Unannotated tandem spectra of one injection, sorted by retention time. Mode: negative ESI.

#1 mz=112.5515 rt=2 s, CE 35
<pre>
    68.001 [18]
    68.996 [100]
</pre>

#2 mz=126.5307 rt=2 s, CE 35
<pre>
    55.030 [100]
    83.014 [7]
    98.036 [38]
</pre>

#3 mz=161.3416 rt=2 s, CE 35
<pre>
    57.035 [40]
    59.014 [100]
    73.029 [44]
    85.029 [59]
    89.024 [37]
    99.045 [44]
    101.024 [30]
    118.030 [66]
    125.873 [94]
    131.035 [43]
    143.865 [30]
</pre>

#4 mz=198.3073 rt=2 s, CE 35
<pre>
    58.030 [2]
    74.024 [4]
    91.912 [4]
    107.907 [3]
    135.902 [7]
    137.097 [4]
    155.107 [9]
    160.842 [39]
    162.839 [100]
    163.839 [2]
</pre>

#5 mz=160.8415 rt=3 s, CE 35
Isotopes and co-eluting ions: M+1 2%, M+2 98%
<pre>
    41.999 [1]
    50.899 [1]
    52.007 [1]
    57.034 [1]
    59.014 [2]
    65.986 [1]
    71.014 [1]
    73.029 [1]
    79.052 [1]
    85.029 [2]
    99.045 [1]
    125.873 [2]
    143.864 [1]
    160.842 [100]
</pre>

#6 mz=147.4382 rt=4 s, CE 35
<pre>
    56.943 [4]
    57.035 [2]
    58.959 [51]
    59.014 [10]
    75.009 [3]
    85.029 [4]
    99.008 [3]
    100.933 [5]
    102.948 [100]
    103.949 [2]
</pre>

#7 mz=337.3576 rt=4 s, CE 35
<pre>
    58.959 [2]
    102.948 [60]
    146.938 [100]
    190.928 [5]
</pre>

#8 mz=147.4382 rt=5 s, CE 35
<pre>
    56.943 [3]
    57.034 [4]
    58.959 [48]
    59.014 [15]
    75.009 [3]
    85.029 [4]
    89.024 [2]
    99.009 [3]
    100.933 [5]
    102.948 [100]
    103.949 [3]
    129.019 [3]
</pre>

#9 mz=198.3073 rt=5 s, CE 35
<pre>
    155.107 [3]
    160.842 [40]
    162.839 [100]
</pre>

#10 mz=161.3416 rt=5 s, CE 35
<pre>
    59.014 [100]
    71.014 [58]
    85.029 [88]
    89.024 [54]
    99.045 [78]
    118.029 [46]
    125.873 [57]
</pre>

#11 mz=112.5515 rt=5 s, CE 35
<pre>
    68.001 [16]
    68.996 [100]
</pre>

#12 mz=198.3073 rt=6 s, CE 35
<pre>
    155.107 [3]
    160.842 [38]
    162.839 [100]
    163.839 [3]
</pre>

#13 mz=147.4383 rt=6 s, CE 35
<pre>
    55.019 [3]
    56.943 [4]
    57.034 [5]
    58.959 [41]
    59.014 [15]
    75.009 [3]
    85.029 [4]
    89.024 [3]
    99.008 [4]
    100.933 [5]
    102.948 [100]
    103.949 [2]
    129.019 [4]
</pre>

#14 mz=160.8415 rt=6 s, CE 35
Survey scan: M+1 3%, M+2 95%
<pre>
    59.014 [3]
    85.029 [2]
    99.045 [1]
    112.967 [1]
    125.873 [2]
    131.035 [1]
    143.865 [1]
    150.180 [1]
    160.842 [100]
</pre>

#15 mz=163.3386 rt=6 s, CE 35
<pre>
    59.014 [37]
    107.059 [19]
    115.045 [18]
    118.030 [36]
    119.050 [85]
    120.045 [63]
    127.870 [40]
    136.040 [100]
</pre>

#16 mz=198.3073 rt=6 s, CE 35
<pre>
    155.107 [3]
    160.842 [35]
    162.839 [100]
    163.839 [2]
</pre>

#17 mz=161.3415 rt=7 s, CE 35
<pre>
    57.034 [28]
    59.014 [79]
    73.029 [44]
    85.029 [40]
    99.045 [45]
    101.024 [35]
    118.029 [40]
    125.873 [100]
    131.035 [47]
</pre>

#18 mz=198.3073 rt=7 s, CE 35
<pre>
    160.842 [36]
    162.839 [100]
</pre>

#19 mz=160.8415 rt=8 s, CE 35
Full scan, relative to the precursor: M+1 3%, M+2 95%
<pre>
    41.998 [1]
    48.900 [1]
    57.035 [1]
    59.014 [2]
    73.029 [1]
    81.075 [1]
    89.024 [1]
    91.963 [1]
    99.045 [1]
    118.030 [1]
    121.094 [1]
    131.035 [1]
    134.025 [1]
    160.842 [100]
</pre>

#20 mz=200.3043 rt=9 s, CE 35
<pre>
    87.045 [3]
    110.970 [2]
    111.020 [6]
    139.113 [3]
    162.839 [100]
    164.836 [86]
    165.836 [2]
</pre>

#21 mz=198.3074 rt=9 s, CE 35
<pre>
    160.842 [39]
    162.839 [100]
</pre>

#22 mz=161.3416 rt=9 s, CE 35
<pre>
    59.014 [77]
    71.014 [32]
    73.029 [33]
    85.029 [54]
    99.045 [75]
    118.029 [64]
    125.873 [100]
</pre>

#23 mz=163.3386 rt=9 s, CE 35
<pre>
    93.034 [23]
    118.030 [29]
    119.050 [49]
    120.045 [52]
    125.873 [15]
    127.870 [23]
    136.040 [100]
</pre>

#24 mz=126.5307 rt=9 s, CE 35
<pre>
    55.030 [100]
    83.013 [9]
    84.009 [11]
    98.036 [39]
</pre>

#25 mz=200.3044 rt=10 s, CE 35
<pre>
    59.014 [2]
    111.020 [4]
    139.113 [2]
    162.839 [100]
    164.836 [88]
</pre>

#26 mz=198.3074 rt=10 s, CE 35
<pre>
    160.842 [39]
    162.839 [100]
    163.839 [2]
</pre>

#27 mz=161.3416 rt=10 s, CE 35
<pre>
    57.035 [31]
    59.014 [100]
    67.985 [28]
    71.014 [30]
    73.030 [39]
    74.991 [28]
    85.029 [72]
    89.024 [38]
    99.045 [57]
    101.024 [51]
    118.029 [64]
    118.041 [29]
    125.873 [82]
    131.034 [28]
</pre>

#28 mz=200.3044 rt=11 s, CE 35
<pre>
    87.045 [3]
    111.020 [4]
    139.113 [3]
    162.839 [100]
    164.836 [94]
</pre>

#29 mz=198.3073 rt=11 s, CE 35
<pre>
    155.107 [3]
    160.842 [38]
    162.839 [100]
    163.839 [3]
</pre>

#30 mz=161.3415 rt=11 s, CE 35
<pre>
    57.034 [40]
    59.014 [100]
    60.990 [35]
    73.029 [62]
    74.025 [64]
    85.029 [52]
    89.024 [49]
    125.873 [90]
    127.893 [41]
    131.035 [62]
    139.021 [42]
</pre>

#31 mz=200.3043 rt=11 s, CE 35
<pre>
    87.045 [2]
    110.970 [3]
    111.020 [4]
    138.056 [2]
    139.112 [3]
    162.839 [100]
    163.839 [3]
    164.836 [92]
    165.836 [2]
</pre>

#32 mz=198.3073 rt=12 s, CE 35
<pre>
    160.842 [38]
    162.839 [100]
</pre>

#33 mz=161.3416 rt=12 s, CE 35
<pre>
    57.034 [45]
    59.014 [100]
    71.014 [63]
    73.029 [54]
    85.029 [44]
    89.024 [49]
    99.045 [38]
    118.029 [48]
    118.889 [36]
    121.894 [37]
    125.873 [95]
    131.035 [65]
    134.025 [48]
</pre>

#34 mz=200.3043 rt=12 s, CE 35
<pre>
    87.045 [2]
    110.970 [2]
    111.020 [5]
    139.113 [3]
    162.839 [100]
    163.839 [2]
    164.836 [91]
    165.836 [2]
</pre>

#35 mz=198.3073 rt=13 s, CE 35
<pre>
    160.842 [32]
    162.839 [100]
</pre>

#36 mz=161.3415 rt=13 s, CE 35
<pre>
    59.014 [100]
    73.029 [59]
    85.029 [58]
    89.024 [38]
    99.045 [49]
    118.030 [61]
    123.067 [28]
    125.157 [28]
    125.873 [89]
</pre>

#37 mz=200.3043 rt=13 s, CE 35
<pre>
    111.020 [3]
    162.839 [100]
    163.839 [3]
    164.836 [95]
</pre>

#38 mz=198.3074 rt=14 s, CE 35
<pre>
    160.842 [36]
    162.839 [100]
</pre>

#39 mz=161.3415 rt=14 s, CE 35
<pre>
    57.011 [30]
    59.014 [100]
    73.030 [36]
    84.045 [28]
    85.029 [42]
    89.024 [32]
    99.045 [38]
    118.030 [58]
    125.873 [34]
    134.072 [35]
</pre>

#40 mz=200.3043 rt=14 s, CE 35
<pre>
    111.020 [4]
    162.839 [100]
    163.839 [2]
    164.836 [97]
</pre>

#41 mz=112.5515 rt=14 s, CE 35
<pre>
    68.001 [15]
    68.996 [100]
    85.029 [8]
</pre>

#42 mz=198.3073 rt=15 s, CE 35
<pre>
    160.842 [36]
    162.839 [100]
    163.839 [2]
</pre>

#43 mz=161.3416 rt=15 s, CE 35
<pre>
    50.904 [39]
    59.014 [100]
    73.029 [41]
    85.029 [74]
    99.045 [58]
    125.873 [82]
    131.035 [89]
</pre>

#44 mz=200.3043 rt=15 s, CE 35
<pre>
    111.020 [4]
    162.839 [100]
    164.836 [88]
</pre>

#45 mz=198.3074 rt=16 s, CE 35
<pre>
    160.842 [38]
    162.839 [100]
</pre>

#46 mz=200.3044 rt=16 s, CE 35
<pre>
    111.020 [3]
    162.839 [100]
    163.839 [2]
    164.836 [94]
</pre>

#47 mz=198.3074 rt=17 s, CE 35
<pre>
    160.842 [38]
    162.839 [100]
</pre>

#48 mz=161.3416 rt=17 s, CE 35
<pre>
    57.034 [46]
    59.014 [100]
    73.029 [51]
    79.069 [31]
    85.029 [80]
    89.024 [49]
    99.045 [62]
    101.024 [37]
    118.030 [74]
    125.873 [71]
    134.025 [38]
    153.172 [33]
</pre>

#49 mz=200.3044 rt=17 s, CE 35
<pre>
    111.020 [3]
    162.839 [100]
    163.839 [2]
    164.836 [94]
</pre>

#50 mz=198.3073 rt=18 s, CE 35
<pre>
    160.842 [37]
    162.839 [100]
    163.839 [2]
</pre>

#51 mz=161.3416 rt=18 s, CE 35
<pre>
    57.034 [34]
    59.014 [76]
    71.014 [25]
    73.029 [40]
    73.904 [27]
    74.025 [38]
    85.029 [100]
    89.024 [29]
    99.045 [31]
    118.029 [68]
    125.873 [77]
    131.035 [32]
    150.054 [27]
</pre>

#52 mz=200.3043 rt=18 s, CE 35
<pre>
    59.014 [2]
    87.045 [2]
    111.020 [4]
    162.839 [100]
    164.836 [94]
</pre>

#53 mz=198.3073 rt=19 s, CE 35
<pre>
    160.842 [35]
    162.839 [100]
</pre>

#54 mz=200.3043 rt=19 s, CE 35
<pre>
    110.970 [2]
    111.020 [4]
    162.839 [100]
    163.839 [3]
    164.836 [87]
    165.837 [2]
</pre>

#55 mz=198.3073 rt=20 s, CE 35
<pre>
    160.842 [37]
    162.839 [100]
</pre>

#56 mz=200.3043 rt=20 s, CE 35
<pre>
    111.020 [4]
    162.839 [100]
    163.839 [2]
    164.836 [89]
    165.836 [3]
</pre>

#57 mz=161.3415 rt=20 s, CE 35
<pre>
    59.014 [100]
    70.987 [25]
    73.029 [50]
    85.029 [65]
    89.024 [35]
    99.045 [30]
    101.024 [38]
    118.030 [60]
    124.140 [25]
    125.873 [73]
    131.035 [33]
</pre>

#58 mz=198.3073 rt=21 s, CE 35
<pre>
    160.842 [39]
    162.839 [100]
    163.839 [2]
</pre>

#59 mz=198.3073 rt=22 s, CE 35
<pre>
    160.842 [38]
    162.839 [100]
</pre>

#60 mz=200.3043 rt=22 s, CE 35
<pre>
    162.839 [100]
    164.836 [87]
    165.836 [2]
</pre>

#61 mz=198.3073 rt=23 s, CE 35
<pre>
    160.842 [39]
    162.839 [100]
</pre>

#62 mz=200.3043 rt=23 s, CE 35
<pre>
    111.020 [2]
    162.839 [100]
    163.839 [3]
    164.836 [92]
</pre>

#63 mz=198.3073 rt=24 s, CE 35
<pre>
    160.842 [35]
    162.839 [100]
</pre>

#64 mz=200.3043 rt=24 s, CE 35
<pre>
    111.020 [3]
    162.839 [100]
    163.839 [2]
    164.836 [91]
    165.836 [2]
</pre>

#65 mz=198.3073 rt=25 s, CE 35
<pre>
    160.842 [34]
    162.839 [100]
</pre>

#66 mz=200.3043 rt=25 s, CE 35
<pre>
    111.020 [4]
    162.839 [100]
    163.839 [3]
    164.836 [97]
</pre>

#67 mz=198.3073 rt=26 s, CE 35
<pre>
    160.842 [36]
    162.839 [100]
</pre>

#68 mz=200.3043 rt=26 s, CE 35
<pre>
    111.020 [2]
    162.839 [100]
    163.839 [3]
    164.836 [91]
    165.836 [3]
</pre>

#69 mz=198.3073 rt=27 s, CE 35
<pre>
    160.842 [36]
    162.839 [100]
</pre>

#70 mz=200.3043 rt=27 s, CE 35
<pre>
    162.839 [100]
    164.836 [90]
    165.836 [2]
</pre>

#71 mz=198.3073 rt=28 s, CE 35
<pre>
    160.842 [36]
    162.839 [100]
</pre>

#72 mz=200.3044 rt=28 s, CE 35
<pre>
    110.970 [2]
    111.020 [3]
    162.839 [100]
    164.836 [91]
</pre>

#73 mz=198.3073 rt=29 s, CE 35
<pre>
    160.842 [38]
    162.839 [100]
    163.839 [3]
</pre>

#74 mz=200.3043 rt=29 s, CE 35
<pre>
    111.020 [2]
    162.839 [100]
    163.840 [2]
    164.836 [88]
</pre>

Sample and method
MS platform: Thermo Orbitrap Exploris 480
Run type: pooled QC
Sample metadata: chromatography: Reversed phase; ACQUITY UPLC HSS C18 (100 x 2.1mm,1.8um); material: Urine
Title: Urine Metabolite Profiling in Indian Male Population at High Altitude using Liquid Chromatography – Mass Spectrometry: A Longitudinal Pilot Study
